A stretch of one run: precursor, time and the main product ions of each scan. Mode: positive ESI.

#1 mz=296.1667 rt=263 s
+++ [over 30%]: 110.0647	124.0807	125.0878	164.0753	285.1616 | ++ [10 to 30%]: 96.0867	105.0744	107.0535	136.0802	143.0409	159.1209	180.1057	211.1284	212.1338	224.1352	225.1417	269.1354	271.1456	283.1492	286.1633 | + [up to 10%]: 95.0925	126.0936	133.1059	161.0547	173.1383	193.0453	210.1288	270.1383

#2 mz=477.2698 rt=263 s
+++ [over 30%]: 405.2490	477.2696 | ++ [10 to 30%]: 351.1887	406.2509 | + [up to 10%]: 84.0868	85.0351	110.0773	126.0272	130.0577	145.1034	159.1202	162.1180	183.0944	247.0870	333.1747	337.2573	343.1683	347.2067	352.1935	369.1989	387.2100	407.2573	419.2665	433.1561	434.1623	451.1694	462.2702	475.2672

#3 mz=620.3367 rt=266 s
+++ [over 30%]: 148.0099	206.1231	277.1967	373.1797	395.2585	454.2731	464.2230	465.2275	466.2365	467.2430	472.2843	484.2529	502.2642	520.2722	591.3228 | ++ [10 to 30%]: 374.1850	455.2735	468.2509	473.2891	485.2563	496.2468	497.2518	503.2653	521.2773	522.2522	538.2827	589.3066	620.3385

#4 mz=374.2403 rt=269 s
+++ [over 30%]: 81.0775	95.0919	107.0913	109.1076	121.1073	133.1065	161.1379	279.2358	313.2236 | ++ [10 to 30%]: 91.0602	93.0763	119.0906	122.1085	123.1224	131.0913	135.1227	137.1370	143.0929	145.1064	147.1220	149.1363	157.1085	159.1228	173.1388	175.1521	243.2149	261.2269	295.2126

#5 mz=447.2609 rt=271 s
+++ [over 30%]: 375.2384	447.2594 | ++ [10 to 30%]: 376.2416 | + [up to 10%]: 93.0749	95.0921	110.0765	124.0810	133.0349	134.0334	137.0639	145.1057	156.0810	157.1054	159.1236	171.1208	185.1375	211.1517	253.1981	255.2159	271.2076	287.2056	293.2159	351.1882	369.1988	377.2454	395.2970	397.3086	445.2589

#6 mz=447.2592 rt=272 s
+++ [over 30%]: 375.2378	447.2592 | ++ [10 to 30%]: 376.2410 | + [up to 10%]: 95.0916	110.0759	124.0813	134.0328	136.0665	137.0664	140.1112	145.1063	156.0834	159.1212	173.1381	213.1659	223.1383	253.1977	271.2087	287.2054	317.2010	351.1865	369.1975	377.2424	395.2944	445.2580

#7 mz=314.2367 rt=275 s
+++ [over 30%]: 85.0349	314.2372 | ++ [10 to 30%]: 109.1074	135.1231	144.1081	153.1325	255.1620 | + [up to 10%]: 69.0780	86.0373	91.0587	93.0764	95.0924	107.0920	111.0864	111.1238	119.0909	129.0846	137.0638	143.0906	145.1088	147.1239	157.1045	161.1396	171.0713	173.0917	183.1227	213.0930	232.1315

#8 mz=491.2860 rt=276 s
+++ [over 30%]: 419.2641	491.2859 | ++ [10 to 30%]: 369.1975	420.2679 | + [up to 10%]: 120.0850	126.0255	130.0691	159.1216	173.1029	187.1536	233.1691	261.1653	333.1740	351.1885	361.2197	367.1308	367.1850	370.2039	387.2084	421.2701	489.2556	489.3210

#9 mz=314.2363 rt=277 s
+++ [over 30%]: 85.0347	242.0316 | ++ [10 to 30%]: 95.0929	109.1066	135.1215	153.1316	186.0414	214.0365	260.0408	314.2355 | + [up to 10%]: 81.0758	107.0921	110.0781	119.0892	131.0909	145.1095	156.0818	159.0309	159.1230	169.0813	170.0639	171.1246	213.1706	221.1417	227.1238	255.1596	257.1306	297.1234

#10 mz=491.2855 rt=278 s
+++ [over 30%]: 419.2639	491.2843 | ++ [10 to 30%]: 367.1292	420.2689 | + [up to 10%]: 120.0871	137.0650	157.1064	177.0582	233.1651	245.1579	247.0888	287.1667	304.1938	313.1898	349.1751	351.1882	361.2248	367.1836	368.1378	369.1508	369.1968	387.1889	405.1974	423.2077	433.2815	469.2111	489.2321	489.3217

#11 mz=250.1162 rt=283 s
+++ [over 30%]: 134.0509	182.0540 | ++ [10 to 30%]: 165.0268 | + [up to 10%]: 79.0619	98.9823	135.0554	145.1062	150.0108	152.0602	167.0312	183.0561	184.0492	194.0530	250.1124

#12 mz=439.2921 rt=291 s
+++ [over 30%]: 123.0498	131.0760	137.0651	308.0708 | ++ [10 to 30%]: 85.0350	103.0816	177.0601	277.1852	351.0886	382.3229	439.2891 | + [up to 10%]: 138.0697	145.0341	145.1058	151.0805	171.1211	187.0449	247.1246	249.1887	250.1461	254.2020	282.2353	309.0670	352.0930	371.2117	379.2150	400.3298	422.1580

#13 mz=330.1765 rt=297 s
+++ [over 30%]: 208.1736	225.1355 | ++ [10 to 30%]: 226.1858 | + [up to 10%]: 81.0753	88.0456	93.0758	111.0315	119.0923	123.1227	127.0259	131.0921	139.0267	141.1324	157.1079	161.1368	198.1363	209.1571	214.0366	223.1218	224.1507	226.1383	227.1301	244.1405	260.0411	266.1584	270.1555	315.0547	330.1793

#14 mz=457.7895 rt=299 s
+++ [over 30%]: 389.2528 | ++ [10 to 30%]: 145.1057	159.1219	355.2635	390.2597	429.2295	431.2669	447.2431 | + [up to 10%]: 81.0782	85.0343	95.0912	105.0764	107.0918	109.1054	119.0917	123.1231	131.0883	133.1059	135.1227	147.1195	149.1384	157.1059	161.1363	387.2335	409.1854	413.2526	445.2102	449.2715

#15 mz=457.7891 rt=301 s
+++ [over 30%]: 389.2537 | ++ [10 to 30%]: 159.1207	355.2664	447.2431 | + [up to 10%]: 95.0921	105.0762	107.0920	119.0897	121.1069	133.1078	135.1208	145.1063	147.1202	149.1372	151.1157	161.1382	199.1536	351.1887	387.2365	390.2533	409.1859	411.2275	429.2352	431.2688	445.2055	448.2415	455.2589	455.3114

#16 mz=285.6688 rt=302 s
+++ [over 30%]: 206.1181	215.1243	224.1290 | ++ [10 to 30%]: 159.1219	161.1372	187.1113	196.1134	197.1129	200.1191	233.1353	269.1107 | + [up to 10%]: 81.0759	95.0908	105.0753	119.0903	133.1071	145.1053	147.1219	178.1030	185.1362	191.1108	193.0415	203.0633	203.1065	205.1201	242.1407	251.1004	271.1251

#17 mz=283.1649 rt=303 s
+++ [over 30%]: 206.1196	215.1237	224.1296	233.1335 | ++ [10 to 30%]: 95.0907	105.0761	119.0907	133.1071	145.1055	147.1225	159.1216	161.1374	187.1109	191.1131	196.1143	197.1150	200.1192	203.1061	269.1113	271.1245 | + [up to 10%]: 93.0756	109.1078	157.1067	175.0322	176.0845	178.1025	190.1000	203.0623

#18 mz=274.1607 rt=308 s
+++ [over 30%]: 105.0757	206.1192	215.1243	224.1296 | ++ [10 to 30%]: 81.0757	93.0756	95.0914	107.0922	119.0907	121.1068	133.1068	145.1059	147.1215	157.1070	159.1218	161.1369	173.1372	181.0933	187.1101	191.1115	196.0964	197.1172	200.1194	203.1069	205.1076	233.1337	269.1104	271.1259

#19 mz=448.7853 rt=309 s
+++ [over 30%]: 447.2441 | ++ [10 to 30%]: 159.1218	355.2665	429.2343 | + [up to 10%]: 95.0914	107.0910	109.1057	121.1056	133.1055	135.1216	145.1057	147.1222	149.1371	161.1381	173.1373	195.1416	199.1526	213.1680	337.2566	356.2707	373.2782	410.2640	411.2222	419.2639	430.2388	437.2758	446.2798	446.7860

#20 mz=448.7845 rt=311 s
+++ [over 30%]: 355.2661	429.2350	447.2446 | ++ [10 to 30%]: 159.1222	411.2246	430.2373 | + [up to 10%]: 95.0918	105.0753	107.0909	121.1059	124.0814	133.1059	135.1214	140.1136	145.1063	147.1224	149.1365	161.1373	173.1375	195.1433	213.1685	337.2555	356.2685	373.2774	410.2601	437.2758	437.7786	446.2791

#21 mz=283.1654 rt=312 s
+++ [over 30%]: 206.1187	215.1237	224.1288	233.1343 | ++ [10 to 30%]: 81.0762	95.0909	105.0762	133.1077	159.1220	161.1382	196.0997	197.1119	200.1194	203.1060	269.1084 | + [up to 10%]: 98.9803	107.0905	119.0920	131.0900	145.1069	157.1071	181.0932	183.0918	187.0935	187.1089	190.0993	242.1395	271.1216

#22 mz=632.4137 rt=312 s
+++ [over 30%]: 355.2671	447.2455	465.2532	632.4139 | ++ [10 to 30%]: 345.1456	356.2688	373.2797	429.2335	448.2502	536.2365 | + [up to 10%]: 95.0917	121.1056	159.1217	337.2551	353.2508	391.2841	410.2571	419.2590	430.2394	446.2859	466.2565	483.2714	537.2427	614.4055	623.4077	629.3173	629.3544	630.3486

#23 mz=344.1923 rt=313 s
+++ [over 30%]: 222.1894	239.1507 | ++ [10 to 30%]: 139.0263	155.1473	240.1536	240.1995 | + [up to 10%]: 81.0762	88.0461	93.0754	95.0907	105.0738	111.0316	119.0904	127.0273	133.1054	137.1369	175.1523	212.1514	223.1747	237.1345	238.1654	241.1496	258.1561	262.1814	280.1759	284.1737	298.1862	344.1918

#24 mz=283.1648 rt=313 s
+++ [over 30%]: 206.1189	215.1237	224.1284 | ++ [10 to 30%]: 81.0767	95.0913	105.0742	107.0896	119.0901	121.1055	131.0929	133.1061	145.1055	147.1203	159.1219	161.1359	187.1091	196.0995	197.1124	200.1168	203.1065	205.1153	233.1339	269.1111	271.1248 | + [up to 10%]: 93.0758	143.0591	190.0990	203.0623

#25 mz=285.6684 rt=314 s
+++ [over 30%]: 206.1190	215.1241	224.1289 | ++ [10 to 30%]: 95.0916	107.0908	119.0911	159.1218	161.1367	196.0992	197.1126	200.1189	203.1067	233.1339 | + [up to 10%]: 81.0760	105.0748	121.1074	133.1050	143.0602	145.1056	178.1048	181.0944	187.1091	190.0975	191.1089	205.1064	242.1385	269.1099	271.1264

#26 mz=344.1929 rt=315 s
+++ [over 30%]: 222.1894	239.1506 | ++ [10 to 30%]: 139.0262	155.1491	240.1532	240.1993 | + [up to 10%]: 79.0615	81.0768	88.0457	93.0768	95.0911	96.0496	105.0740	111.0324	137.1379	154.1641	187.0407	212.1507	223.1745	237.1328	241.1496	258.1567	262.1847	263.1527	280.1774	284.1712	298.1871	344.1932

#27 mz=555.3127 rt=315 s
+++ [over 30%]: 555.3122 | ++ [10 to 30%]: 130.0547	144.1071	189.1685	333.2092 | + [up to 10%]: 85.0346	91.0595	105.0759	119.0911	122.0322	123.1218	130.0912	133.1066	147.1215	160.0477	162.0267	164.0426	183.0704	190.1718	203.1839	231.1794	243.1496	267.1640	334.2147	392.2830	394.2998	426.2712	553.2982

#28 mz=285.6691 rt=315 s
+++ [over 30%]: 206.1187	215.1242	224.1290 | ++ [10 to 30%]: 93.0755	95.0903	105.0755	133.1065	159.1220	161.1377	187.1127	196.0989	197.1118	200.1199	233.1342 | + [up to 10%]: 98.9800	107.0917	119.0907	143.0623	145.1061	147.1217	157.1057	173.1368	181.0924	190.0993	203.1055	242.1414	269.1106	271.1260

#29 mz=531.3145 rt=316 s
+++ [over 30%]: 465.2566	529.3156 | ++ [10 to 30%]: 85.0349	130.0550	286.1887	309.2109	407.1089	447.2450	483.2672	528.3121 | + [up to 10%]: 109.1063	122.0320	123.1224	144.1067	164.0416	244.1752	256.1563	310.1828	353.2041	355.2706	396.2176	408.1138	429.2346	448.2517	463.2412	466.2586	511.2600	511.3110

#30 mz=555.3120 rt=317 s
+++ [over 30%]: 555.3120 | ++ [10 to 30%]: 85.0345	130.0549	144.1068	189.1686	333.2089 | + [up to 10%]: 84.0516	91.0601	105.0752	119.0908	122.0319	130.0910	133.1063	147.1224	160.0479	161.1375	162.0275	164.0422	183.0708	190.1724	203.1838	243.1510	334.2166	392.2828	394.2971	395.3005	426.2699	553.2958

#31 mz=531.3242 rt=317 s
+++ [over 30%]: 529.3160	531.3301 | ++ [10 to 30%]: 407.1096	447.2454	465.2557 | + [up to 10%]: 85.0345	122.0331	130.0553	144.1073	145.1088	164.0422	225.1895	286.1871	309.2091	310.1832	396.2208	408.1121	411.2289	429.2347	448.2511	461.2722	463.2381	466.2593	481.2490	483.2636	511.2588	511.3077	528.3052

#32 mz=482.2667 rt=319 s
+++ [over 30%]: 335.1923	353.2033 | ++ [10 to 30%]: 162.1173	176.1122	241.1597	289.1956	317.1836	336.1978 | + [up to 10%]: 86.1030	109.1085	114.0972	120.0849	128.0754	132.0853	147.1223	158.1028	169.1364	169.1750	177.1149	188.1478	213.1645	245.1674	318.1876	331.0848	337.2544	353.2512	354.2070	355.2088

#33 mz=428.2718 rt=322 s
+++ [over 30%]: 355.2661 | ++ [10 to 30%]: 85.0350	147.1226	159.1217	161.1366	247.1735	356.2699	373.2770	411.2245 | + [up to 10%]: 105.0768	107.0909	119.0910	121.1066	133.1068	135.1218	145.1057	173.1373	199.1544	207.1415	211.1532	213.1670	227.1821	245.1580	261.1888	287.2253	337.2569	374.2780	412.2278

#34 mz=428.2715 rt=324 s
+++ [over 30%]: 355.2661 | ++ [10 to 30%]: 85.0342	147.1214	159.1218	356.2699	373.2746	411.2245 | + [up to 10%]: 107.0916	119.0896	121.1051	133.1063	135.1216	145.1059	149.1371	157.1063	161.1379	185.1373	199.1526	211.1534	213.1688	227.1832	245.1574	247.1741	261.1870	287.2247	337.2553	357.2721	374.2834

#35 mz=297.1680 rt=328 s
+++ [over 30%]: 123.0492	174.0950	203.1165 | ++ [10 to 30%]: 124.0537	153.0741	154.0794	191.0639	232.1360 | + [up to 10%]: 95.0907	105.0757	107.0899	111.0521	115.0124	125.0602	133.0252	134.0653	135.1218	145.0779	145.1079	147.1230	151.0319	159.1195	160.0629	163.0795	209.0711	249.1111	249.1897	277.1833

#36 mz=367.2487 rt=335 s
+++ [over 30%]: 367.2491 | ++ [10 to 30%]: 85.0352	107.0913	119.0918	133.1069	149.1363	185.1391	189.1685	309.2087	348.2930	365.2286	365.2673 | + [up to 10%]: 93.0765	95.0896	105.0737	109.1102	137.1385	145.1074	147.1221	157.1071	161.1008	161.1369	334.3075	365.3228

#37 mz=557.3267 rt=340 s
+++ [over 30%]: 335.2253	555.3132	557.3283 | ++ [10 to 30%]: 85.0346	130.0913	144.1068	164.0416	336.2275 | + [up to 10%]: 93.0756	107.0904	109.1069	121.1067	122.0324	130.0551	135.1227	145.1063	191.1871	205.2014	243.1488	251.2025	274.1157	333.2089	380.2818	428.2892	431.2492	449.2606	467.2687	555.2598

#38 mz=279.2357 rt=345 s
+++ [over 30%]: 95.0918	119.0913	147.1216	170.0829	225.1369 | ++ [10 to 30%]: 81.0764	91.0603	93.0760	105.0757	107.0907	109.1066	130.0511	133.1072	135.1222	144.0661	149.1381	159.1218	161.1363	177.0909	184.0992	197.1062	207.0585	216.1322	217.0794	231.0963	253.1140	257.1107	271.1242

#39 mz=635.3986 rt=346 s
+++ [over 30%]: 635.3991 | ++ [10 to 30%]: 563.3778 | + [up to 10%]: 536.2387	564.3815	565.3829

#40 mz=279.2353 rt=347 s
+++ [over 30%]: 81.0760	93.0753	95.0911	105.0756	107.0916	109.1069	119.0909	135.1219	147.1218	161.1366	170.0825	177.0902	184.0986	197.1083	224.1293	225.1365	271.1252 | ++ [10 to 30%]: 121.1062	130.0510	133.1064	143.0595	169.0727	171.0905	204.1144	216.1318	217.0782	257.1067	267.1302

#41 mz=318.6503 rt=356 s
+++ [over 30%]: 204.0011	222.0119	240.0201	264.0225	282.0343 | ++ [10 to 30%]: 105.0753	107.0917	119.0898	133.1067	135.1214	145.1054	146.0658	147.1221	157.1052	159.1227	185.1363	185.9885	202.0199	220.0323	223.0146	246.0122	254.0350	283.0356 | + [up to 10%]: 121.1068	131.0918	171.1197	211.1519	256.0517

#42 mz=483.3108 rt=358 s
+++ [over 30%]: 483.3108 | ++ [10 to 30%]: 335.1927	353.2032	478.2197 | + [up to 10%]: 81.0772	93.0757	123.1232	135.1217	149.1028	159.1239	161.1366	181.9836	203.0572	209.1201	213.1714	299.1394	317.1805	333.2436	336.2014	408.1988	409.3491	435.2509	442.1984	460.2031	467.2070	468.2101	479.2168	481.2932

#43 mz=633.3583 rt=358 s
+++ [over 30%]: 563.3796	633.3597 | ++ [10 to 30%]: 130.0551 | + [up to 10%]: 85.0357	91.0608	95.0910	117.0748	119.0914	121.1070	122.0320	129.0738	130.0914	131.0745	133.1056	135.1204	143.0906	144.1069	145.1061	146.0300	159.1222	161.1376	164.0400	171.1208	411.2577	504.3158	536.2409	564.3829	631.3646

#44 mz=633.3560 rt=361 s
+++ [over 30%]: 633.3573 | ++ [10 to 30%]: 85.0348 | + [up to 10%]: 93.0756	95.0921	107.0906	117.0745	119.0898	122.0323	130.0555	130.0914	131.0911	133.1064	144.1059	145.1054	148.1021	159.1207	164.0413	171.1206	183.0699	243.1485	274.1138	411.2531	412.2574	456.3106	472.3462	504.3186	563.3785	564.3796

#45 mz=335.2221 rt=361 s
+++ [over 30%]: 151.0804 | ++ [10 to 30%]: 191.1095	335.2196 | + [up to 10%]: 81.0773	93.0795	95.0901	109.1061	121.1083	123.0842	131.0897	133.1055	135.1229	145.1039	152.0856	160.0333	333.1732	333.2406

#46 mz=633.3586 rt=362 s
+++ [over 30%]: 633.3591 | ++ [10 to 30%]: 85.0346	130.0912 | + [up to 10%]: 79.0603	91.0600	95.0915	105.0753	117.0755	119.0909	122.0324	130.0557	131.0911	133.1070	143.0909	144.1074	145.1075	157.1061	159.1209	164.0426	183.0701	243.1507	274.1139	411.2556	412.2573	456.3142	472.3450	504.3157	563.3792

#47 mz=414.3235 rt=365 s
+++ [over 30%]: 95.0914	109.1064	119.0910	357.2849	414.3245 | ++ [10 to 30%]: 81.0754	105.0757	107.0903	121.1072	123.1240	133.1052	135.1224	145.1080	147.1221	149.1367	159.1225	161.1369	173.1369	175.1525	193.1997	201.1675	211.2093	215.1824	221.1590	247.1723	261.1888	358.2855	395.2288

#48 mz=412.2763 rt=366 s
+++ [over 30%]: 357.2826 | ++ [10 to 30%]: 95.0909	109.1066	119.0907	121.1068	135.1223	147.1216	161.1386	221.1582	247.1728	358.2852	395.2270 | + [up to 10%]: 81.0760	105.0753	107.0906	133.1056	149.1353	163.1532	175.1527	181.1266	195.1407	201.1689	207.1406	215.1835	229.1996	243.2133	261.1889	275.2038

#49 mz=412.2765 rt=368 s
+++ [over 30%]: 357.2815 | ++ [10 to 30%]: 95.0916	109.1061	135.1217	147.1214	149.1365	161.1372	175.1525	215.1840	221.1567	247.1727	261.1885	358.2835	395.2286 | + [up to 10%]: 81.0759	93.0756	107.0903	119.0923	121.1063	133.1066	159.1216	163.1530	187.1532	195.1426	201.1677	243.2176	275.2040	339.2714

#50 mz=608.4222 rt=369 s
+++ [over 30%]: 357.2823	449.2600 | ++ [10 to 30%]: 358.2855	431.2489	447.2444	450.2639	467.2701 | + [up to 10%]: 147.1219	149.1377	161.1372	175.1525	195.1427	215.1839	221.1588	247.1736	261.1873	275.2048	339.2716	359.2888	403.2726	411.2709	412.2763	413.2393	429.2360	432.2527	451.2653	465.2559	468.2742

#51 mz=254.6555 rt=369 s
+++ [over 30%]: 79.0606	81.0759	91.0602	93.0754	95.0913	105.0758	107.0908	109.1069	119.0910	121.1057	130.0527	133.1076	144.0679	147.1214	150.0658	157.0753	170.0829	171.0891	177.0902	184.0984	185.0532	189.0476	193.0444	203.0641	216.1325	217.0790	225.1376	239.0987

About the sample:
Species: Mus musculus
Acquired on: impact
Study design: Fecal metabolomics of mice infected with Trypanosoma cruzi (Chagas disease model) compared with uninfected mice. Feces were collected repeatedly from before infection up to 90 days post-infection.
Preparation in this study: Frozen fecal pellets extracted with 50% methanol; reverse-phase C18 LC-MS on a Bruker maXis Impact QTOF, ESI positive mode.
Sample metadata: extract: 50% methanol; material: feces; treatment: uninfected control; health: healthy; time: day 3 post-infection; latitude and longitude as deposited: 32.84 N, 117.26 W; infection phase: post; method: LC-MS C18 positive ESI, maXis Impact
